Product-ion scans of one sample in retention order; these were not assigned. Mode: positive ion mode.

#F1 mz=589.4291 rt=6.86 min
strong (>30%): 589.4257
medium (5-30%): 411.3660 317.1731
weak (<5%): 587.3829 315.1797 412.3674 98.0900 318.1727 123.1173 456.9795 543.9410 161.1425 293.1964 109.1049 247.1980 249.1488 305.1507 155.0771

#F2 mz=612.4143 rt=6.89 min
strong (>30%): 612.4133
medium (5-30%): 610.4104 609.4002 203.0555 569.3882 317.1717
weak (<5%): 153.0902 609.3935 545.3981 164.0801 315.1512 422.2821 425.3461 582.8729 169.0157 595.4153 405.1828 125.0572

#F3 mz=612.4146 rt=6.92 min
strong (>30%): 612.4152
medium (5-30%): 317.1726 609.4380 609.4006 203.0559 109.1024
weak (<5%): 175.1135 610.3994 319.2180 569.3931 609.4261 494.3630 306.2526 143.0693 239.1394 219.1552 414.2018 437.3382

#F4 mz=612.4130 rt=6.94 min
strong (>30%): 612.4127 317.1766
medium (5-30%): 610.3950 609.4072 437.3411 211.1392 555.3710 609.9036 318.1742 425.3340 315.1504 261.1097 165.1705 193.7759 392.6609 593.4080 156.1063 201.1352

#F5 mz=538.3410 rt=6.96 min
strong (>30%): 538.3419
medium (5-30%): 535.3468 165.0903 536.3315 493.3516 523.4537 161.0923 253.2084 463.7453 536.3673 503.2890 512.4528 521.3579 111.0477 193.2088 425.2100 157.0567 171.0925

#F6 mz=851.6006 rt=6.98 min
strong (>30%): 851.6037
medium (5-30%): 849.5602 848.5867 279.1868
weak (<5%): 677.4447 427.2486 507.2932 531.3538 421.2567 219.1465 569.4371 593.3750 101.0982 663.4335 326.1423 273.2089 307.1614 292.2061

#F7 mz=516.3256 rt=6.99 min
strong (>30%): 516.3253
medium (5-30%): 513.3462 514.3706 313.2682 357.7141 219.1375 159.1244 303.2257 358.2032 447.3349 138.0973 291.0652 117.1091 139.0734 267.1754 492.0402 158.9915 189.0634

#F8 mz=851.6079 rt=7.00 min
strong (>30%): 851.6088
medium (5-30%): 849.5497
weak (<5%): 848.5334 133.1009 790.4882 365.1898 315.1340 235.1642 607.3730 166.0638 228.9890 435.2349 703.4220 153.1272 364.2464 429.2448 848.9445 233.0752

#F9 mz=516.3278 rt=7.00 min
strong (>30%): 516.3273 321.2350
medium (5-30%): 514.3621 335.2635 513.3628 335.2278 229.1305 221.0966 322.2419 394.4206 107.0905 513.3168 124.0696 499.3513 99.0416 113.0628 349.1692 505.1339

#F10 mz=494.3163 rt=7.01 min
strong (>30%): 494.3123
medium (5-30%): 491.3333 492.3388 339.2971 211.0925 350.2884 315.2858 417.3038 477.3628 248.1340 343.2201 467.3069 309.2797 375.2501 383.0478 492.2128 491.4172 217.1466

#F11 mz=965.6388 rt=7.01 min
strong (>30%): 965.6434
medium (5-30%): 963.6133 133.0986 250.1565 963.5762 505.3484 703.3745 227.1303 314.1252 511.2030 261.1904 522.3451 121.1072 930.5253 138.0694 413.2921 145.1030 393.2092

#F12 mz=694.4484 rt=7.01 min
strong (>30%): 694.4481 691.4703 692.4617
medium (5-30%): 157.1018 467.3284 399.2292 635.4061 249.1154 677.4113 257.2495 678.3723 469.2949 514.4631 239.1645 365.1966 311.1808 691.3661 145.0982

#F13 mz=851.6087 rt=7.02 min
strong (>30%): 851.6092
medium (5-30%): 849.5752 585.3339 171.0967 849.4505
weak (<5%): 131.0853 245.1157 288.2161 389.9082 227.1424 282.2456 359.2395 145.0983 151.1114 157.1019 241.2078 331.2113 615.4071

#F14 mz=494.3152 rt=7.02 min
strong (>30%): 494.3217 491.3293
medium (5-30%): 183.0590 492.3784 189.1594 492.3393 423.3029 381.2893 421.4615 166.0843 464.4617 491.3922 269.2372 341.2670 187.1901 419.3293 129.0557 281.0709

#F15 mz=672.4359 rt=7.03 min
strong (>30%): 672.4330 669.4371
medium (5-30%): 670.4241 263.1664 291.1946 515.3658 652.4354 389.2195 657.4385 443.3451 262.1523 345.2346 165.1503 149.0967 606.8394 253.1994 410.3588 535.3599

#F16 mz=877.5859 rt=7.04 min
strong (>30%): 877.5847
medium (5-30%): 875.5788
weak (<5%): 153.0903 55.9479 603.3504 385.2117 874.5633 265.9660 503.2958 679.4395 350.1508 251.1227 273.1830 184.0779 179.0642 547.3476 137.0596 227.1348

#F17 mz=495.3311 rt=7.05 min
strong (>30%): 495.3330
medium (5-30%): 493.3492 193.1345 492.3445 221.0818 161.0593 479.2763 127.1158 111.0736 313.2814 119.0864 164.8080 169.0520 227.1323 145.1054 163.0412 493.4002 143.0813

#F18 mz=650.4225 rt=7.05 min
strong (>30%): 650.4208
medium (5-30%): 648.4346 647.4241 283.2670 281.1391 243.1540 279.1572 435.2681 105.0713 339.2642 591.3963 313.2413 315.1728 319.2809 175.0769 230.2063 302.1514 413.6884

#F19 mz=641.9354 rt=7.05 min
strong (>30%): 641.9357
medium (5-30%): 640.4212 345.2070 624.4190 401.2160 427.3600 319.2223 437.3399 259.1174 333.1718 283.2673 365.1333 420.3256 638.3765 639.4149 383.2099 623.4365 606.3997

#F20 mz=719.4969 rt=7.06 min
strong (>30%): 717.4738 719.4960 419.2453 251.1311 402.2435 227.1210 401.2305
medium (5-30%): 605.4435 533.3431 603.3809 349.1692 318.6879 377.2133 200.0906 418.2212 225.0822 259.1089 716.4749

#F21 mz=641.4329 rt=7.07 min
strong (>30%): 641.4347
medium (5-30%): 639.4197 606.4070
weak (<5%): 383.2110 499.3179 317.1688 467.3318 633.0516 469.3693 159.1102 229.1632 638.4435 189.1563 347.2366 623.4117 155.0695 109.1024 347.1910

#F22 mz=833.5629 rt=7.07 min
strong (>30%): 833.5573
medium (5-30%): 831.5361
weak (<5%): 184.0742 815.4813 421.2933 830.5303 261.2157 303.2360 551.3110 357.1915 633.4169 493.3044 673.4034 489.3444 793.5032 831.4802 231.0816 548.2897

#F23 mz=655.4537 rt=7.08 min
strong (>30%): 655.4511
medium (5-30%): 653.4390 185.0115 191.1022 245.2293 291.1499 621.4583 205.1908 324.2848 531.3262 277.1968 403.8786 402.2404 426.3529 167.1106 249.1056 319.2094 155.0968

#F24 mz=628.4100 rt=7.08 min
strong (>30%): 628.4072
medium (5-30%): 626.4463 626.3964 155.1413 163.1095 390.2558 447.2854 421.3495 333.1960 425.3452 505.3297 111.1133 625.4482 389.2542 184.0634 334.2028 487.3216 513.3580

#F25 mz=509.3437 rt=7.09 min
strong (>30%): 509.3419
medium (5-30%): 313.2715 197.0800 507.3294 175.1134 109.0624 135.0808 247.2573 339.0401 147.1178 231.2176 45.0120 189.9556 195.1177 375.1608 105.0670 109.0958 321.3052

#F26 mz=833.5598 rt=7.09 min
strong (>30%): 833.5570
medium (5-30%): 831.5137 184.0736 830.5156 552.2962 491.3229 423.3117 815.5225 551.2959 119.0862 264.1870 335.1448 201.0363 831.5771 95.0825 198.9654 237.0776 95.0515

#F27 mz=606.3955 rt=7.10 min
strong (>30%): 606.3991 603.4205 604.4160
medium (5-30%): 603.3279 251.1243 267.1558 305.1681 544.3867 539.4029 317.1860 565.3557 543.3906 291.1939 603.4988 505.3564 171.1031 149.1060 261.1128

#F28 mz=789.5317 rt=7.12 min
strong (>30%): 789.5310
medium (5-30%): 787.4931 786.0610 148.0832 265.1414 785.5583 451.2375 786.5500 507.2836 436.7247 243.1815 279.1203 403.2594 485.3061 773.4842 787.5281 603.5216 331.1835

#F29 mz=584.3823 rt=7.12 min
strong (>30%): 584.3799
medium (5-30%): 421.2599 413.2943 581.3868 581.4350 283.1577 582.3770 399.7453 546.4288 362.2941 582.4154 525.4255 189.1638 243.1133 538.1174 111.0504 151.0793 391.3615

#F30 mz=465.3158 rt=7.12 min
strong (>30%): 465.3133
medium (5-30%): 171.0327 165.0963 116.0035 462.2992 105.0672 143.9816 120.0974 427.3553 185.9783 410.3580 108.0928 121.0712 406.2076 121.0931 125.0970 349.2727 446.2503

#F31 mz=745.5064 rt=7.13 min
strong (>30%): 745.5052
medium (5-30%): 743.4713 743.5094 121.0988 401.2323 463.2509 193.1176
weak (<5%): 346.1951 445.2462 134.0383 205.0826 687.8870 741.5129 225.1206 743.9797 361.3070 399.2127 472.3402

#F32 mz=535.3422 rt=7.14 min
strong (>30%): 535.3436 533.3254
medium (5-30%): 533.3655 393.2340 532.3562 475.3331 257.2112 305.1438 87.9171 188.8832 261.1486 205.2024 233.1246 221.1853 153.0533 210.0704 177.0900 207.1325

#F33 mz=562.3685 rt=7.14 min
strong (>30%): 562.3692 559.4168
medium (5-30%): 261.1464 560.4116 321.2421 359.2104 349.2713 233.1203 501.3156 223.1366 153.0779 285.0584 397.3561 189.1319 231.1394 419.2354 253.0959 335.2473

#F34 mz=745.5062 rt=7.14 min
strong (>30%): 745.5088
medium (5-30%): 743.4958 463.2470 276.2379 419.2801 431.2202 507.3976 419.2501 401.2248 417.2234 433.2873 151.0844 731.5103 337.1082 470.2343 273.2552 330.1488 487.2711

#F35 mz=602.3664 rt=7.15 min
strong (>30%): 602.3649 542.3416 274.1435 292.1579
medium (5-30%): 490.2430 311.1683 370.2041 430.2180 246.1544 150.1313 246.1841 256.1372 367.2353 431.2216 228.1402 145.0650 329.1696 482.3289

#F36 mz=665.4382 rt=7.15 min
strong (>30%): 665.4397 663.4797
medium (5-30%): 156.0916 537.3573 459.3247 353.2607 662.3967 163.1148 131.0920 109.0987 531.3197 107.0946 365.1331 160.1344 353.1971 215.1373 505.3706 662.4645

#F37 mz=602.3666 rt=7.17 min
strong (>30%): 602.3683 200.1416 228.1385 490.2398 542.3523 202.1262 274.1393
medium (5-30%): 143.0883 229.1239 256.1329 246.1452 310.1587 292.1490 117.0653 370.1946 305.1757 430.2665 301.1450

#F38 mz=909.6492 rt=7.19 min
strong (>30%): 909.6487
medium (5-30%): 907.5995 906.5774
weak (<5%): 905.5790 633.4581 907.5010 510.3569 521.3806 387.3942 292.1512 498.2869 565.2777 613.3793 220.1243 414.1929 493.3236 906.6406 531.3178

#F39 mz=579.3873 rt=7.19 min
strong (>30%): 579.3850
medium (5-30%): 267.1206 577.3942 324.1444 497.3644 265.1054 576.3881 129.0530 293.1956 133.1051 164.1165 125.0991 166.1427 323.1462 261.1972 409.3067 268.1213 247.1601

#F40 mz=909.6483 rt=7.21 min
strong (>30%): 909.6485
weak (<5%): 399.2642 679.4581 481.3573 907.5656 209.1172 211.1134 647.4609 906.6011 237.1617 568.4455 93.0728 168.0887 451.3147 377.2221 493.2623 565.7795 890.5830

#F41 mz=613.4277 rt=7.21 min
strong (>30%): 613.4259 317.1700 318.1814
medium (5-30%): 145.0979 227.1269 319.2245 611.4044 135.0783 235.1710 319.1864 506.0002 428.3546 315.1503 467.2393 157.0592 286.1635 209.0683 107.9460

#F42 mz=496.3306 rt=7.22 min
strong (>30%): 496.3322
medium (5-30%): 123.0771 493.3434 243.1195 313.2685 441.2169 494.3509 481.3559 136.9359 320.2048 447.4901 453.2882 151.0774 482.3577 463.3813 383.2416 86.0864 141.0925

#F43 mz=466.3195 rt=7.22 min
strong (>30%): 466.3188
medium (5-30%): 407.3119 464.3090 407.3400 167.1003 464.3491 248.1680 248.8858 435.2755 195.1205 201.1830 225.2160 239.2440 192.1130 313.2725 320.9026 199.1459 235.1375

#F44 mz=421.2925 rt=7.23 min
strong (>30%): 421.2908
medium (5-30%): 321.1556 163.0765 190.0900 419.2592 122.0621 377.3170 414.8129 185.1341 149.1109 107.9708 116.9284 137.1455 161.1364 195.1428 288.2124 121.0953 401.3371

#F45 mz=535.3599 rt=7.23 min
strong (>30%): 535.3569
medium (5-30%): 533.3675 225.1117 307.1120 369.2380 532.3727 493.3377 497.2800 155.0844 441.2118 251.0452 221.0105 291.1024 492.3312 182.1316 251.1371 165.0861 377.2822

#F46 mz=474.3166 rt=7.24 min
strong (>30%): 363.1725 474.3124 307.1074 251.0452 419.2309
medium (5-30%): 364.1768 362.1902 308.1297 221.1938 420.2370 349.2776 471.3593 413.2633 418.2726 459.3497 390.7599 165.0861 195.1011

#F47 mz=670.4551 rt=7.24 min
strong (>30%): 670.4544
medium (5-30%): 667.4385 401.2273 668.4497 109.1033 313.2758 361.2465
weak (<5%): 227.1233 275.1934 666.4490 484.3516 651.4289 472.7812 175.1161 395.2498 513.3653 160.9657 483.3615

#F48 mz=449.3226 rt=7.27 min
strong (>30%): 449.3221
medium (5-30%): 187.1472 247.1298 253.8921 137.1337 173.1338 171.1185 145.0992 69.9879 163.0713 343.0130 363.2179 393.3423 117.0745 210.0094 222.0432 271.1976 383.3077

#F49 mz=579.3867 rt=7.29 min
strong (>30%): 579.3901 577.3765
medium (5-30%): 577.4932 227.1867 396.3808 461.3118 469.1560 521.4082 233.2325 493.3416 546.3414 551.3805 159.1142 187.1188 203.0231 280.1541 104.9956 175.0738

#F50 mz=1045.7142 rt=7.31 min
strong (>30%): 545.3420 549.3742 523.3577
medium (5-30%): 546.3445 233.0757 524.3589 547.3573 550.3765 289.1009 211.0946 551.3864 521.3484 215.0688 552.4042 545.4277 577.3660
weak (<5%): 522.3658 234.0717

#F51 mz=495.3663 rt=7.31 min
strong (>30%): 495.3639
medium (5-30%): 335.2470 183.0963 313.2735 466.3269 110.0323 381.2767 194.1185 342.1596 95.0826 493.3532 215.1031 492.3629 208.8500 226.9563 163.0639 267.1365 377.2639

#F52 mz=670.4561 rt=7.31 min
strong (>30%): 670.4570
medium (5-30%): 667.4453 668.4596 227.1298 668.4986 481.3404 411.1848 365.1279 651.4436 401.2305 213.1100 558.4070 482.3471 667.5368 179.1040 181.0893 668.7729 315.1513

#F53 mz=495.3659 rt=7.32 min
strong (>30%): 495.3629
medium (5-30%): 313.2685 207.1294 227.1750 133.1040 165.0555 91.0525 121.0997 390.7287 314.8125 229.1363 342.3174 412.3181 434.2809 475.3400 493.3567 111.0462 148.9241

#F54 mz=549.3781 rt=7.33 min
strong (>30%): 549.3771 547.3683
medium (5-30%): 211.0939 339.2871 318.1695 167.0696 95.0477 310.3058 151.0769 257.2492 479.3368 218.1320 351.2787 361.2732 156.0716 148.1220 263.2509 267.1173

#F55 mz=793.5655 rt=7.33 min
strong (>30%): 793.5655 791.5298
medium (5-30%): 791.6152 523.3527 790.5662 449.3065 365.1384 495.3716 310.1342 483.2541 495.2963 149.1329 173.1378 275.1680 129.9856 669.7606 790.4974 89.0449

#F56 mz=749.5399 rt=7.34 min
strong (>30%): 749.5373
medium (5-30%): 747.5112
weak (<5%): 745.4583 746.4719 747.4133 491.3450 377.2901 422.3472 331.1999 385.9248 505.3488 629.4150 706.5786 269.1109 281.1423 149.1402 129.0713 214.8932

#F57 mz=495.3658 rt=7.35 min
strong (>30%): 495.3643
medium (5-30%): 183.0961
weak (<5%): 471.4247 493.3443 125.9927 171.0848 239.1173 263.2347 171.1082 475.2836 105.0671 492.3214 113.0965 477.3592 313.2681 442.2397 199.1211 115.0525

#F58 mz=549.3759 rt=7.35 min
strong (>30%): 549.3779
medium (5-30%): 547.3627 211.0936
weak (<5%): 533.3863 491.3480 249.0997 409.0219 133.0984 153.0704 401.2735 120.0843 422.7314 155.1117 322.1472 410.7046 211.2011 416.2438 163.0740

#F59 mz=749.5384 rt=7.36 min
strong (>30%): 749.5379
medium (5-30%): 747.4800 449.3582 151.0720 365.1460 746.4946 745.5329 489.3038 135.1156 549.3613 571.3726 450.3312 636.4735 231.1392 440.3893 145.1057 295.1571 297.1863

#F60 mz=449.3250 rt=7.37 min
strong (>30%): 449.3244
medium (5-30%): 402.9283 199.1436 207.0520 325.3027
weak (<5%): 250.1991 275.2736 431.3150 279.1603 393.3627 319.2878 328.8845 172.1294 196.9917 201.1606 405.9435 446.3011 234.8360

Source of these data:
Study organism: Homo sapiens
Instrument: maXis
Study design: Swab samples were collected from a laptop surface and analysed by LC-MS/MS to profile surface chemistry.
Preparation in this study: Swabs of laptop surface extracted and analysed by LC-MS/MS on a Bruker maXis instrument.
Material: laptop surface swab
Setting: laptop surface
Data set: laptop v3
Keywords: Laptop
Accession: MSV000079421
